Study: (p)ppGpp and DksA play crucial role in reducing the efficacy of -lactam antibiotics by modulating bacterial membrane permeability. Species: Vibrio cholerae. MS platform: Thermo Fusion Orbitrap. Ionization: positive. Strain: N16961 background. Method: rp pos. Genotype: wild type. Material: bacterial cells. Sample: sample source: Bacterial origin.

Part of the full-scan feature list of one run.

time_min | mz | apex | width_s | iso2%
11.35 | 408.3321 | 4.2e4 | 11 | -
11.35 | 452.3583 | 3.9e4 | 7 | -
11.35 | 457.3137 | 3.6e4 | 7 | -
11.35 | 413.2875 | 3.6e4 | 9 | -
11.35 | 706.5023 | 3.3e4 | 14 | -
11.35 | 386.3993 | 2.9e4 | 7 | -
11.35 | 350.3265 | 2.7e4 | 9 | -
11.35 | 736.8425 | 2.6e4 | 59 | -
11.35 | 664.4914 | 2.4e4 | 14 | -
11.35 | 746.5624 | 2.2e4 | 7 | -
11.35 | 333.3000 | 1.9e4 | 23 | -
11.35 | 245.0508 | 1.7e4 | 131 | -
11.35 | 447.1486 | 1.4e4 | 7 | -
11.35 | 688.6025 | 1.3e4 | 34 | -
11.35 | 174.1278 | 1.0e4 | 12 | -
11.35 | 136.0618 | 9.7e3 | 14 | -
11.38 | 299.2007 | 2.6e4 | 11 | -
11.38 | 285.2214 | 2.0e4 | 30 | -
11.38 | 921.9567 | 1.6e4 | 14 | -
11.38 | 980.3272 | 1.5e4 | 18 | -
11.38 | 443.1371 | 1.5e4 | 12 | -
11.38 | 130.0863 | 1.2e4 | 27 | -
11.38 | 682.5731 | 1.0e4 | 14 | -
11.38 | 367.3360 | 1.0e4 | 23 | -
11.41 | 555.2673 | 4.8e4 | 9 | -
11.41 | 667.5619 | 4.0e4 | 9 | -
11.41 | 356.3160 | 3.5e4 | 9 | -
11.41 | 330.3066 | 2.9e4 | 9 | -
11.41 | 351.2506 | 2.5e4 | 9 | -
11.41 | 751.1835 | 1.8e4 | 73 | -
11.41 | 734.8563 | 1.7e4 | 64 | -
11.41 | 410.3851 | 1.6e4 | 25 | -
11.41 | 720.5151 | 1.6e4 | 66 | -
11.41 | 551.5035 | 1.3e4 | 57 | -
11.41 | 521.4563 | 1.1e4 | 25 | -
11.44 | 434.3242 | 4.2e4 | 9 | -
11.44 | 410.4722 | 3.7e4 | 9 | -
11.44 | 449.3604 | 1.6e4 | 34 | -
11.47 | 275.2371 | 3.0e4 | 69 | -
11.47 | 367.3208 | 2.9e4 | 7 | -
